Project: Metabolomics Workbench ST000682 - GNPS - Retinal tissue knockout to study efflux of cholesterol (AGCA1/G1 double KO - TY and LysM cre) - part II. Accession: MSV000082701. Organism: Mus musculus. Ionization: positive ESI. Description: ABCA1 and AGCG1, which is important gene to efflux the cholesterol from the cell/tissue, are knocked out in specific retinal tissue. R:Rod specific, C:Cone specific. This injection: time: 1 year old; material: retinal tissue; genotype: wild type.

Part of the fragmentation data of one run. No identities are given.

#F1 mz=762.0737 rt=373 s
746.567 ... 100
722.511 ... 52
184.074 ... 31
359.258 ... 12
364.259 ... 6
756.546 ... 6
581.495 ... 4
756.584 ... 3
385.270 ... 2
623.517 ... 2

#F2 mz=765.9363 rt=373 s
624.506 ... 100
625.512 ... 13
623.504 ... 10
746.572 ... 5
762.593 ... 4
722.515 ... 3
580.537 ... 3
761.574 ... 2
622.519 ... 1

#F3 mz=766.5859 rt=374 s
625.509 ... 100
624.508 ... 48
623.504 ... 24
581.542 ... 5
764.082 ... 2
580.532 ... 2
314.278 ... 1
313.275 ... 1
355.283 ... 1

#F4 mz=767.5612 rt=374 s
625.512 ... 100
626.513 ... 92
624.508 ... 32
623.506 ... 9
581.544 ... 2
582.542 ... 2
314.278 ... 1

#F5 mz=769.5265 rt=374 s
626.513 ... 100
767.534 ... 73
625.509 ... 31
624.505 ... 24
623.503 ... 3
766.528 ... 3
580.536 ... 2
628.518 ... 2
600.510 ... 1

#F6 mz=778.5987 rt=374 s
778.590 ... 100
626.512 ... 62
767.532 ... 54
623.502 ... 26
184.074 ... 23
625.509 ... 18
624.505 ... 15
720.547 ... 15
769.541 ... 13
628.519 ... 5

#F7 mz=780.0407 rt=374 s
626.506 ... 100
623.498 ... 87
767.531 ... 75
184.074 ... 58
720.560 ... 31
624.507 ... 20
769.560 ... 19
625.498 ... 15
625.531 ... 8
721.487 ... 6

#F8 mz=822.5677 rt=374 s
778.593 ... 100
780.554 ... 55
623.502 ... 51
626.511 ... 32
767.528 ... 28
764.525 ... 22
184.074 ... 21
637.556 ... 20
720.556 ... 12
769.557 ... 7

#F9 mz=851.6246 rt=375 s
623.503 ... 100
822.580 ... 88
778.592 ... 41
764.519 ... 27
847.596 ... 19
780.548 ... 19
851.613 ... 18
767.529 ... 14
637.556 ... 12
847.545 ... 9

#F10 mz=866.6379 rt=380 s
725.549 ... 100
808.586 ... 22
579.535 ... 8
787.592 ... 4
184.073 ... 3

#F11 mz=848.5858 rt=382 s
784.589 ... 100
842.599 ... 28
184.074 ... 21
657.572 ... 12
820.578 ... 10
790.570 ... 8
783.499 ... 2
656.569 ... 2
701.545 ... 2
659.507 ... 2

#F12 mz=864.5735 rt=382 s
784.585 ... 100
864.584 ... 64
806.571 ... 59
679.566 ... 29
842.602 ... 27
848.605 ... 20
790.572 ... 14
184.074 ... 14
657.572 ... 9
820.585 ... 8

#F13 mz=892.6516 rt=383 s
834.604 ... 100
884.619 ... 82
892.658 ... 29
184.073 ... 21
864.580 ... 10
806.572 ... 9
784.591 ... 8
679.570 ... 5
699.534 ... 3
884.541 ... 3

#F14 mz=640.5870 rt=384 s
581.539 ... 100
640.582 ... 85
301.141 ... 50
283.263 ... 22
255.231 ... 5
311.293 ... 4
623.305 ... 2
623.333 ... 1
581.401 ... 1

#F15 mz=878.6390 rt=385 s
655.565 ... 100
840.572 ... 65
184.073 ... 10
820.584 ... 7
699.534 ... 4

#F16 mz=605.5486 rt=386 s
575.304 ... 100
605.544 ... 95
117.011 ... 23
403.232 ... 4
347.180 ... 3
459.312 ... 2
403.259 ... 2
603.389 ... 2
441.285 ... 2

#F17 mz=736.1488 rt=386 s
184.074 ... 100
185.077 ... 24
186.078 ... 6
734.572 ... 5
125.001 ... 4
734.226 ... 2
86.098 ... 2
733.233 ... 1
496.341 ... 1

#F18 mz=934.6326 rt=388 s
934.633 ... 100
675.536 ... 67
816.556 ... 45
184.074 ... 15
631.566 ... 1

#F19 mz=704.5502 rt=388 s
704.559 ... 100
184.073 ... 56
563.524 ... 8
125.002 ... 6
563.483 ... 4
563.504 ... 2

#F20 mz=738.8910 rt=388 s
732.611 ... 100
184.073 ... 61
185.076 ... 13
186.077 ... 6
714.595 ... 3
187.080 ... 2
125.001 ... 1

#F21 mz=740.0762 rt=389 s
732.609 ... 100
184.074 ... 30
185.076 ... 12
186.078 ... 11
187.081 ... 3
714.594 ... 2
599.506 ... 2

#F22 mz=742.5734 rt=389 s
742.566 ... 100
601.520 ... 44
184.074 ... 22
738.582 ... 15
732.612 ... 13
734.567 ... 3
740.575 ... 1
740.200 ... 1
599.506 ... 1
627.533 ... 1

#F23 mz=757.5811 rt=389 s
697.479 ... 100
573.485 ... 66
698.481 ... 56
551.503 ... 35
574.484 ... 35
146.981 ... 24
552.506 ... 14
184.073 ... 12
385.272 ... 9
441.240 ... 5

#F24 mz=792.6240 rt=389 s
734.569 ... 100
757.556 ... 43
651.533 ... 27
184.073 ... 22
756.553 ... 17
698.482 ... 7
574.486 ... 5
697.474 ... 4
552.504 ... 2
573.487 ... 2

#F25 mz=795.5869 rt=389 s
734.571 ... 100
579.534 ... 90
792.588 ... 67
651.533 ... 38
184.074 ... 31
778.556 ... 16
795.585 ... 15
757.560 ... 13
756.554 ... 5
737.576 ... 4

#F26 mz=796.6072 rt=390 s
579.535 ... 100
734.569 ... 45
580.539 ... 44
792.589 ... 32
651.528 ... 16
184.073 ... 16
778.564 ... 11
779.561 ... 7
737.577 ... 7
757.562 ... 5

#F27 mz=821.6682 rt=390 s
810.602 ... 100
184.073 ... 27
734.570 ... 16
796.588 ... 2
579.536 ... 2
580.537 ... 1

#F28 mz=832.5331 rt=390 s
810.600 ... 100
734.569 ... 29
184.073 ... 21
821.595 ... 10
491.276 ... 7
490.271 ... 5
796.585 ... 3
772.525 ... 3
478.331 ... 2
576.304 ... 1

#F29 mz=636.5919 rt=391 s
636.593 ... 100
283.263 ... 26
309.288 ... 10
309.267 ... 2

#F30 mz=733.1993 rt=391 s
674.515 ... 100
184.074 ... 91
311.259 ... 75
364.264 ... 38
636.596 ... 38
185.076 ... 22
533.492 ... 17
186.076 ... 9
283.266 ... 5
309.280 ... 5
